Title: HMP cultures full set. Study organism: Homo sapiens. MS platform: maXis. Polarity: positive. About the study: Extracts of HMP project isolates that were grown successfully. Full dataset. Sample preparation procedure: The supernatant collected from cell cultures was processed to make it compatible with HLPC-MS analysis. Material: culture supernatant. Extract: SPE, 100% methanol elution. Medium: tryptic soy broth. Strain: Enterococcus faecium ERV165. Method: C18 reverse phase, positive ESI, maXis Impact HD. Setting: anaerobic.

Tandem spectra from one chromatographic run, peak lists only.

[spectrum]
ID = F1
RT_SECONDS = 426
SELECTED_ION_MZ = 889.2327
m/z	intensidade
149.0450	311
167.0536	119
207.0323	54
221.0817	153
223.0659	56
225.0423	259
226.0465	54
239.0956	610
240.0942	81
241.0930	99
267.0037	68
281.0500	124
285.0110	66
295.1053	114
299.0632	525
300.0655	174
301.0593	127
326.9630	60
341.0192	67
344.9778	52
355.0692	776
356.0710	430
359.0305	287
360.0230	100
361.0223	76
400.9844	44
415.0381	58
416.0396	54
418.9993	57
420.0078	52
429.0898	1000
430.0918	376
431.0869	138
432.0755	68
503.1125	98
506.1035	46

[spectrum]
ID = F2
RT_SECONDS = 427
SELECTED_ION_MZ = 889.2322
m/z	intensidade
147.0638	154
149.0448	191
167.0567	143
168.0570	62
221.0862	148
225.0419	307
226.0458	79
239.0958	312
240.0933	72
241.1021	59
267.0016	85
268.9782	63
281.0503	158
285.0097	141
295.1053	138
299.0611	537
300.0607	242
301.0563	80
313.1152	75
326.9644	61
341.0193	64
343.0120	79
344.9766	108
355.0698	916
356.0698	233
357.0714	66
359.0267	355
360.0328	166
361.0341	73
373.0792	65
415.0322	99
418.9974	59
429.0881	1000
430.0904	369
431.0924	197
503.1042	72

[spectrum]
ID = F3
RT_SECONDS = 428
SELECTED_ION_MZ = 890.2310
m/z	intensidade
147.0634	108
149.0440	251
165.0750	57
167.0557	109
221.0872	142
225.0451	160
226.0436	74
239.0941	512
240.0973	169
266.9973	63
268.9805	57
281.0519	153
283.0430	48
285.0075	198
295.1034	127
299.0633	529
300.0582	93
313.1139	80
325.9820	66
326.9693	54
343.0039	76
344.9779	74
355.0697	1000
356.0688	316
357.0697	148
359.0303	285
360.0371	54
415.0324	115
416.0370	55
429.0876	915
430.0905	275
431.0896	194
432.0849	57
433.0831	53
489.0581	54
503.1076	127

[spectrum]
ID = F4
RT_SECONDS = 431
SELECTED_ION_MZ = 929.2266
m/z	intensidade
167.0560	21
223.0656	48
224.0713	33
225.0491	58
226.0479	45
239.0950	20
266.9994	56
268.0042	33
268.9814	35
281.0547	24
285.0123	55
286.0013	22
295.1002	20
297.0850	33
298.0858	33
299.0614	122
300.0632	58
301.0655	29
324.9900	19
341.0127	20
355.0663	81
356.0691	85
357.0639	26
359.0324	44
361.0310	30
371.1019	137
372.1028	75
373.0966	50
429.0865	28
430.0893	44
445.1146	69
446.1209	40
447.1143	50
504.1080	18
925.0178	18
929.2264	1000

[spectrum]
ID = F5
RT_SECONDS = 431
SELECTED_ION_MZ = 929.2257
m/z	intensidade
167.0520	16
209.0312	15
223.0643	28
224.0557	16
225.0433	51
227.0348	19
239.0907	19
267.0008	52
267.9918	23
268.9762	15
282.0508	20
283.0306	24
284.0349	15
285.0027	45
286.0079	28
297.0863	23
299.0621	96
300.0613	41
301.0597	39
344.9833	18
355.0696	66
356.0670	56
357.0681	50
359.0273	15
361.0237	15
371.1009	169
372.1031	74
373.0989	62
429.0884	42
430.0935	38
431.0889	27
445.1178	31
446.1279	54
447.0982	16
503.1031	16
929.2245	1000

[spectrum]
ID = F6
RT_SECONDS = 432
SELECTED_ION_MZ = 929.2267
m/z	intensidade
91.0549	19
167.0598	15
207.0327	27
208.0344	20
223.0574	16
225.0419	58
226.0365	13
267.0001	22
268.0067	15
282.0561	17
283.0356	13
285.0104	56
287.0067	31
299.0636	87
300.0671	33
301.0550	13
344.9819	15
355.0681	62
356.0686	65
357.0656	28
359.0280	56
361.0300	14
371.1016	113
372.1074	84
373.1025	70
374.0918	19
429.0777	16
429.0998	20
430.0884	37
431.0853	48
445.1187	44
446.1260	50
447.1128	26
505.1057	14
926.0272	14
929.2247	1000

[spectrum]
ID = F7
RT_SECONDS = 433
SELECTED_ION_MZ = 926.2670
m/z	intensidade
223.0629	41
225.0420	43
229.9215	56
245.9391	53
246.9198	41
247.9321	130
250.9134	42
285.0106	62
299.0644	83
321.9298	68
355.0702	99
356.0710	46
359.0292	53
371.1010	213
372.1013	92
373.0977	70
429.0858	69
445.1200	87
677.9754	85
789.9918	95
922.0093	1000
923.0107	486
924.0129	82

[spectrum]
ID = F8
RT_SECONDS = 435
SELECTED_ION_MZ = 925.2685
m/z	intensidade
299.0614	49
355.0698	58
371.1008	121
372.1032	43
445.1200	53
677.9767	53
789.9909	66
922.0090	1000
923.0107	204

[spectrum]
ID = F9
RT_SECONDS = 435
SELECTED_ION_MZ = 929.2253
m/z	intensidade
209.0123	17
223.0616	39
225.0426	39
226.0465	15
227.0398	16
240.0882	13
267.0058	22
268.9837	14
281.0473	24
282.0547	14
283.0384	19
285.0127	31
286.0145	34
298.0859	18
299.0636	93
300.0605	20
301.0646	45
355.0688	59
356.0668	46
357.0693	41
359.0268	59
360.0290	13
361.0242	33
371.1024	107
372.1012	82
373.1001	103
374.0974	26
429.0875	40
430.0933	38
431.0910	51
432.0833	15
445.1202	68
446.1188	55
447.1175	36
448.1104	24
929.2255	1000

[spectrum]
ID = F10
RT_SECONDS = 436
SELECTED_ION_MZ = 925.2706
m/z	intensidade
247.9325	70
355.0684	55
371.1013	106
372.1009	44
445.1216	54
677.9764	57
789.9879	71
922.0109	1000
923.0136	225

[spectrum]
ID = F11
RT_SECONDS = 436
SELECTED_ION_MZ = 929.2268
m/z	intensidade
149.0468	15
207.0334	20
223.0640	25
225.0431	77
226.0434	22
265.0206	14
266.9976	21
281.0522	36
283.0440	17
285.0114	75
286.0081	28
297.0890	15
298.0808	15
299.0622	80
300.0605	42
301.0551	35
341.0160	19
355.0675	99
356.0688	67
357.0677	31
358.0698	22
359.0314	72
360.0294	17
361.0199	25
371.0999	175
372.1042	93
373.1007	82
429.0875	52
430.0912	53
431.0812	28
445.1198	53
446.1189	60
447.1178	40
504.1146	17
520.1406	14
929.2241	1000

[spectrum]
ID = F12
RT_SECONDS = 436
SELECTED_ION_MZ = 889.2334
m/z	intensidade
147.0668	109
149.0443	213
167.0542	150
207.0334	93
221.0837	191
222.0871	46
225.0432	312
239.0955	631
240.0975	114
266.9979	81
281.0491	152
283.0302	64
285.0096	155
295.1031	119
299.0623	463
300.0619	145
301.0606	81
313.1142	59
341.0161	55
344.9784	57
355.0706	840
356.0691	269
357.0660	128
358.0686	44
359.0284	413
360.0294	60
361.0260	68
369.1210	58
373.0821	71
415.0354	87
429.0888	1000
430.0901	306
431.0865	229
432.0875	52
503.1068	96
504.1043	49

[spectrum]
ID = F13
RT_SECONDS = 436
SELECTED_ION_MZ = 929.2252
m/z	intensidade
207.0320	15
223.0638	40
224.0627	21
225.0423	36
226.0401	16
239.0957	27
266.9972	31
267.9998	17
281.0530	25
283.0322	18
285.0079	30
286.0095	14
297.0819	32
298.0887	20
299.0617	99
300.0591	29
301.0609	31
302.0571	13
355.0709	94
356.0695	69
357.0699	42
358.0708	12
359.0293	38
360.0313	21
361.0280	20
371.1016	112
372.1030	82
373.0967	74
374.1080	15
429.0866	55
430.0906	25
431.0866	46
445.1215	40
446.1254	49
447.1211	35
929.2245	1000

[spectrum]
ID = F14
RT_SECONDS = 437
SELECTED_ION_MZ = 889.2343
m/z	intensidade
147.0665	112
149.0453	233
167.0559	164
207.0316	89
221.0851	173
222.0867	48
225.0441	293
226.0440	50
239.0961	525
240.0976	110
267.0027	71
281.0533	130
285.0096	151
295.1035	116
299.0623	555
300.0638	115
301.0605	76
313.1139	47
341.0171	62
344.9798	78
355.0702	796
356.0705	279
357.0717	124
359.0288	335
360.0312	73
361.0256	50
373.0859	46
415.0370	66
418.9924	60
429.0891	1000
430.0891	319
431.0868	167
432.0828	47
489.0526	47
503.1060	90
504.1093	47

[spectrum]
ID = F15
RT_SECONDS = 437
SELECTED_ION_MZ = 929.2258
m/z	intensidade
167.0567	19
223.0672	18
224.0649	25
225.0437	59
226.0427	29
239.0945	16
267.0006	31
281.0531	39
282.0525	33
283.0318	21
285.0096	52
286.0166	19
287.0073	33
297.0798	32
298.0841	16
299.0622	65
300.0598	35
301.0625	17
355.0711	66
356.0727	59
357.0689	68
358.0688	20
359.0307	46
360.0307	17
361.0299	16
371.1019	142
372.0999	51
373.0976	73
374.1006	23
429.0830	18
430.0960	24
431.0887	27
445.1138	56
446.1186	37
447.1195	32
929.2253	1000

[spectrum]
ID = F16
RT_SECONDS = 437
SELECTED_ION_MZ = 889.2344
m/z	intensidade
147.0653	87
149.0449	242
167.0560	200
207.0357	53
221.0838	191
225.0436	261
239.0948	645
240.0952	170
241.0960	55
265.0173	52
266.9979	99
281.0505	151
285.0101	143
295.1042	142
299.0615	629
300.0620	146
301.0592	82
313.1134	69
341.0175	54
342.0209	50
344.9793	49
355.0712	961
356.0692	245
357.0688	167
358.0685	57
359.0294	348
360.0309	119
361.0278	104
373.0781	64
415.0371	122
418.9986	62
429.0890	1000
430.0898	361
431.0881	241
432.0859	63
503.1046	91

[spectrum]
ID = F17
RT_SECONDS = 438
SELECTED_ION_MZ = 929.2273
m/z	intensidade
149.0464	23
167.0563	17
223.0650	44
225.0419	59
226.0412	22
239.0935	20
267.0006	26
268.9924	14
281.0454	14
283.0269	19
283.0573	12
285.0102	51
286.0127	28
287.0037	15
297.0765	17
298.0804	21
299.0641	50
300.0661	42
301.0634	27
341.0225	23
355.0705	95
356.0696	101
357.0681	32
359.0279	36
360.0353	25
371.1017	141
372.1042	91
373.0999	84
374.0981	21
429.0895	51
430.0911	46
431.0921	29
445.1215	49
446.1227	37
447.1158	36
929.2255	1000

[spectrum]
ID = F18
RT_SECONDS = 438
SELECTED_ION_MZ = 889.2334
m/z	intensidade
147.0656	93
149.0446	275
167.0550	266
207.0313	135
221.0837	211
225.0430	331
226.0458	80
227.0387	51
239.0953	515
240.0948	159
241.0935	82
266.9987	104
268.9792	55
281.0504	134
283.0293	59
285.0092	154
295.1016	134
299.0630	578
300.0620	144
301.0568	56
313.1116	93
341.0181	78
355.0697	866
356.0707	258
357.0685	216
359.0287	366
360.0322	143
361.0245	57
373.0805	66
415.0352	77
429.0891	1000
430.0901	376
431.0870	230
432.0901	64
489.0590	80
503.1065	98

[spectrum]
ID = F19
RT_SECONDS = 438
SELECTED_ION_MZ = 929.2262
m/z	intensidade
149.0440	27
191.0005	24
207.0337	27
209.0160	25
223.0630	85
224.0617	23
225.0430	89
239.0954	17
267.0042	28
269.0078	17
281.0525	32
283.0327	32
285.0103	63
286.0138	19
298.0789	20
299.0590	94
300.0606	43
301.0578	21
342.0161	17
343.0165	23
355.0711	130
356.0728	28
357.0719	31
359.0265	46
360.0276	21
361.0277	32
371.0994	129
372.1030	96
373.1014	73
429.0858	50
430.0884	26
431.0927	33
445.1216	50
446.1222	41
447.1169	50
929.2237	1000

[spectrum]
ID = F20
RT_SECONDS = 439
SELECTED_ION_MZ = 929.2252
m/z	intensidade
167.0553	10
223.0619	28
224.0652	16
225.0461	24
226.0477	8
265.0168	12
267.0049	16
281.0530	16
283.0301	10
285.0105	30
286.0098	10
297.0796	14
298.0813	14
299.0586	60
300.0632	30
301.0569	11
341.0161	8
355.0718	60
356.0658	44
357.0714	26
359.0286	20
360.0293	15
361.0238	14
371.1013	123
372.1013	74
373.1015	56
374.0966	14
429.0923	43
430.0840	26
431.0857	21
445.1196	45
446.1190	36
447.1223	27
448.1227	9
503.1060	9
929.2258	1000

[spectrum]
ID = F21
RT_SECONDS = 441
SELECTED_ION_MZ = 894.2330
m/z	intensidade
147.0643	290
149.0450	521
150.0463	123
167.0556	455
207.0311	152
221.0837	413
225.0437	563
226.0449	218
239.0958	1000
240.0966	399
241.0936	180
267.0013	304
268.9828	124
281.0514	315
282.0504	116
285.0102	414
286.0092	127
287.0127	136
295.1057	118
296.1026	121
299.0627	722
300.0624	440
301.0601	392
341.0204	119
344.9782	156
355.0713	926
356.0694	668
357.0677	406
358.0717	171
359.0262	591
360.0269	330
361.0277	226
429.0886	802
430.0887	743
431.0865	571
432.0895	152

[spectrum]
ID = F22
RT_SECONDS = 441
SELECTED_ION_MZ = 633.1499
m/z	intensidade
119.0827	50
149.0689	63
184.8936	41
208.1006	35
210.0077	50
223.0590	32
225.0166	43
225.0400	50
226.0383	39
227.0310	61
238.8927	30
239.0897	43
268.1227	37
269.9814	41
280.9624	65
283.0533	37
286.0143	45
322.0794	37
344.9821	48
352.7144	35
353.7671	48
355.0988	26
359.0662	39
372.0980	48
437.2729	52
447.1167	61
471.7862	41
478.9230	48
479.9418	30
534.9679	35
537.3273	63
590.9843	28
609.3483	35
624.6107	39
633.1504	1000

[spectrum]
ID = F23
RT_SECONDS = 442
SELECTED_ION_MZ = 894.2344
m/z	intensidade
147.0647	109
149.0453	406
167.0546	380
207.0331	108
221.0839	265
222.0856	109
223.0796	91
225.0421	409
226.0447	125
227.0387	102
239.0950	733
240.0965	339
241.0916	106
266.9972	123
281.0519	182
282.0533	115
285.0116	231
286.0106	129
295.1028	135
296.1035	102
299.0622	656
300.0618	316
301.0589	261
341.0172	99
344.9793	91
355.0707	1000
356.0712	646
357.0691	546
358.0665	147
359.0286	389
360.0300	338
361.0266	215
429.0905	877
430.0906	734
431.0892	625
432.0897	208

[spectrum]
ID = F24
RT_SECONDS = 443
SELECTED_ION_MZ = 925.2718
m/z	intensidade
223.0630	63
225.0428	86
247.9315	72
266.9988	52
285.0109	83
299.0620	98
355.0704	135
356.0703	64
359.0281	64
371.1025	223
372.1026	77
373.0965	49
429.0882	81
430.0902	46
445.1208	109
677.9782	71
789.9897	80
922.0091	1000
923.0119	170

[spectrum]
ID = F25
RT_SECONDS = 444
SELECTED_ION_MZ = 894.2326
m/z	intensidade
147.0654	251
149.0455	480
150.0454	121
167.0549	381
207.0332	184
221.0851	258
223.0804	115
225.0441	521
226.0447	218
227.0411	140
239.0951	929
240.0956	442
241.0908	232
267.0002	271
268.9855	119
281.0532	249
283.0311	171
285.0114	319
295.1017	125
299.0617	913
300.0613	321
301.0594	347
341.0189	113
344.9800	156
355.0702	1000
356.0719	641
357.0679	515
358.0689	154
359.0269	570
360.0282	332
361.0259	198
417.0339	112
429.0888	867
430.0891	756
431.0858	718
432.0886	230

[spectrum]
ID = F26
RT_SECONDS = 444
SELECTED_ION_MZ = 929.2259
m/z	intensidade
149.0456	36
167.0548	24
207.0323	34
223.0623	53
224.0635	20
225.0427	85
226.0449	31
267.0036	36
267.9987	20
281.0504	36
282.0508	18
285.0100	84
286.0093	32
287.0099	33
297.0849	36
298.0842	17
299.0624	117
300.0616	47
301.0623	40
355.0706	117
356.0707	69
357.0681	63
359.0287	56
360.0300	47
361.0280	26
371.1016	148
372.1028	126
373.0983	67
374.1012	24
429.0898	54
430.0913	41
431.0876	39
445.1195	57
446.1207	71
447.1174	48
929.2256	1000

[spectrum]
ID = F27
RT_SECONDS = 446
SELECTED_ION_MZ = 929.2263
m/z	intensidade
191.0001	15
207.0326	23
223.0634	73
224.0676	19
225.0437	70
226.0432	21
227.0245	15
265.0215	16
266.9977	27
268.0013	23
281.0544	27
283.0346	16
285.0101	63
286.0125	24
287.0071	24
297.0810	23
299.0622	79
300.0600	57
301.0602	39
355.0706	93
356.0696	76
357.0699	47
359.0309	62
360.0314	29
361.0291	28
371.1026	96
372.1031	92
373.0979	83
429.0903	46
430.0914	49
431.0843	27
445.1197	63
446.1201	52
447.1223	52
448.1177	19
929.2260	1000

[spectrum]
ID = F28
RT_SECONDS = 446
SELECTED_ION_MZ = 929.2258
m/z	intensidade
91.0568	13
147.0669	12
149.0440	16
223.0623	50
224.0684	11
225.0426	51
226.0430	24
267.0004	26
268.0058	12
281.0516	31
282.0514	18
285.0104	78
287.0061	13
297.0807	22
298.0811	18
299.0622	75
300.0629	41
301.0608	27
341.0234	13
355.0710	106
356.0688	60
357.0703	42
359.0300	34
360.0322	19
371.1012	125
372.1029	96
373.1018	49
374.1040	15
429.0896	34
430.0889	43
431.0927	24
445.1237	45
446.1208	55
447.1204	28
448.1237	14
929.2261	1000

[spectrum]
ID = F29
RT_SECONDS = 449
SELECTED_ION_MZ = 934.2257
m/z	intensidade
930.2270	873
931.2224	1000
932.2233	594
934.2233	118

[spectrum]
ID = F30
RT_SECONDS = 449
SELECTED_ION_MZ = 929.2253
m/z	intensidade
149.0462	24
167.0572	35
191.0041	20
207.0320	30
223.0644	44
225.0452	93
226.0421	29
227.0388	29
266.9997	34
268.9989	21
281.0533	23
283.0303	24
285.0110	69
286.0133	38
287.0085	23
297.0846	23
299.0622	111
300.0619	49
301.0598	38
341.0147	22
355.0714	117
356.0686	59
357.0653	47
358.0679	22
359.0262	50
360.0313	28
371.1011	173
372.1045	115
373.0978	68
429.0874	50
430.0907	33
431.0829	25
445.1231	54
446.1213	70
447.1148	27
929.2253	1000

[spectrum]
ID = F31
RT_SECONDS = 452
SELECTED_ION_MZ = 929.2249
m/z	intensidade
91.0604	34
149.0456	31
167.0545	42
207.0299	29
223.0655	81
224.0657	44
225.0416	94
227.0382	24
239.0978	22
266.9999	53
281.0497	40
283.0471	53
285.0127	75
286.0084	42
287.0177	23
299.0633	94
300.0628	67
301.0577	55
341.0156	22
355.0708	134
356.0722	79
357.0685	39
359.0271	73
360.0248	53
371.1030	141
372.0989	114
373.0992	86
374.0980	40
429.0881	34
430.0891	44
431.0837	43
432.0830	23
445.1261	30
446.1228	40
447.1183	44
929.2261	1000

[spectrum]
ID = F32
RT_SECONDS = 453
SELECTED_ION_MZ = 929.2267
m/z	intensidade
147.0654	16
149.0435	26
167.0593	18
223.0622	47
225.0422	82
266.9992	46
268.9801	17
281.0523	50
282.0496	14
283.0297	32
285.0078	76
286.0133	46
287.0044	35
297.0844	25
299.0605	116
300.0623	48
301.0593	25
341.0267	15
355.0724	120
356.0720	96
357.0661	47
359.0274	27
360.0305	41
361.0314	27
371.1012	166
372.1009	109
373.0987	97
429.0999	38
430.0856	37
431.0868	39
445.1223	64
446.1208	73
447.1226	56
448.1162	15
504.1048	18
929.2265	1000

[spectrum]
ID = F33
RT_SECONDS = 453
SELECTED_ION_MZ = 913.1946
m/z	intensidade
167.0557	93
207.0668	72
223.0605	87
225.0417	396
226.0494	66
229.0056	155
230.9301	66
247.9313	231
266.9991	99
268.0044	66
281.0521	239
283.0291	192
285.0099	217
287.0170	85
297.0802	118
299.0605	270
300.0622	167
301.0542	70
344.9746	99
355.0650	214
356.0795	194
357.0637	122
359.0311	111
360.0330	124
371.1009	462
372.1069	262
373.0919	155
374.0942	101
429.0887	144
430.0914	99
431.0919	124
445.1279	132
447.1217	181
504.1069	95
910.2212	89
913.1956	1000

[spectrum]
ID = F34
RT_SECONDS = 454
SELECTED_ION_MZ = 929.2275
m/z	intensidade
91.0557	16
207.0276	16
223.0634	33
224.0655	31
225.0452	34
239.0968	20
267.0045	30
267.9984	21
268.9846	27
281.0535	15
283.0348	15
285.0113	45
286.0132	19
297.0976	15
299.0577	88
300.0638	25
301.0588	40
341.0224	18
344.9697	15
355.0723	103
356.0691	43
357.0638	26
359.0291	56
360.0289	51
361.0196	15
371.1037	106
372.1006	53
373.0997	31
374.0994	18
429.0999	16
430.0854	19
431.0844	34
445.1189	47
446.1186	61
927.3118	15
929.2255	1000

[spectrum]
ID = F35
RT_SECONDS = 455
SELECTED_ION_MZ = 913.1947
m/z	intensidade
149.0431	72
150.0446	46
208.0337	90
224.0702	83
225.0415	130
247.9313	161
250.9103	64
267.0024	155
268.9939	70
281.0517	129
285.0039	130
286.0125	104
287.0039	49
298.0824	87
299.0605	280
300.0591	173
300.0895	49
301.0582	63
341.0210	51
355.0716	149
356.0676	205
359.0290	141
360.0286	86
371.1009	286
372.1049	280
373.1035	158
383.2380	47
420.9939	54
429.0866	138
431.0941	51
445.1194	87
447.1198	75
448.1252	77
662.4883	47
910.2294	87
913.1930	1000

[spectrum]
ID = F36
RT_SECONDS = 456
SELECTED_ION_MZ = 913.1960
m/z	intensidade
209.0121	37
223.0639	108
225.0433	167
245.9342	33
266.9990	58
281.0580	41
283.0360	48
284.9809	35
285.0110	78
287.0074	48
297.0676	32
298.0844	73
299.0657	171
300.0636	107
300.0927	34
301.0606	46
345.0056	42
355.0676	137
356.0700	36
357.0660	73
358.0716	82
359.0299	47
360.0196	32
371.0998	265
372.1017	145
373.0981	167
374.0977	52
429.0830	47
430.0800	56
431.0965	31
445.1234	91
446.1205	66
447.1110	72
595.1498	30
911.2913	44
913.1910	1000

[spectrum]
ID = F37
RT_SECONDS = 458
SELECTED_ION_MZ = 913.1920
m/z	intensidade
149.0443	101
207.0338	76
223.0611	66
224.0640	42
225.0449	68
229.9247	55
246.9141	41
247.9341	42
266.9970	53
267.9999	43
282.0536	98
283.0299	56
285.0096	129
286.0099	43
297.0784	92
298.0829	68
299.0644	167
300.0609	70
301.0523	45
319.9281	48
355.0689	159
356.0728	66
357.0769	61
359.0321	78
360.0316	41
371.1014	334
372.1009	149
373.0990	101
429.0877	51
430.0952	49
431.0918	82
445.1240	117
446.1208	86
447.1227	94
504.1060	52
913.1949	1000

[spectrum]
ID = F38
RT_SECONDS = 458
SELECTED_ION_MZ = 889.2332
m/z	intensidade
92.0583	130
149.0448	286
167.0522	143
168.0596	190
221.0847	338
222.0872	190
225.0434	486
227.0405	143
239.0966	652
265.0251	110
281.0487	108
283.0317	148
285.0114	391
295.1000	153
299.0609	622
300.0686	258
301.0592	100
321.1109	105
341.0171	113
345.9841	103
354.8896	118
355.0697	779
356.0749	562
359.0261	449
360.0262	138
361.0187	98
369.1151	100
373.0839	103
402.9859	140
415.0317	168
418.9915	113
429.0883	1000
430.0894	341
431.0876	170
432.0836	120
489.0606	103

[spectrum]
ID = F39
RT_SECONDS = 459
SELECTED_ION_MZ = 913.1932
m/z	intensidade
147.0794	42
155.9825	38
207.0311	82
223.0634	205
224.0637	97
225.0444	223
229.9198	116
245.9360	47
247.9312	95
249.0723	42
269.9919	49
285.0109	165
286.0127	45
297.0887	120
299.0643	352
299.9274	72
300.0623	55
301.0579	143
355.0715	244
356.0693	100
357.0663	45
359.0264	80
360.0181	103
371.1019	293
372.1006	157
373.0985	100
375.1015	43
429.0971	83
430.0980	46
431.0779	56
445.1232	91
446.1290	39
447.1223	131
448.1253	41
910.2457	43
913.1971	1000

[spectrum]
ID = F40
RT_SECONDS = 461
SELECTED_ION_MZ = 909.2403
m/z	intensidade
91.0584	68
149.0487	229
167.0591	96
207.0325	77
223.0663	316
224.0692	96
225.0430	402
266.9996	183
281.0499	269
282.0487	211
283.0343	147
285.0069	323
286.0061	125
297.0825	160
299.0613	682
300.0619	351
301.0589	124
344.9750	64
355.0716	727
356.0683	203
357.0605	91
359.0295	367
360.0260	104
361.0279	79
363.0081	64
371.1027	1000
372.1028	242
373.0971	259
374.0888	105
429.0863	377
430.0890	115
431.0916	104
445.1237	447
446.1236	227
447.1010	69
448.1147	104
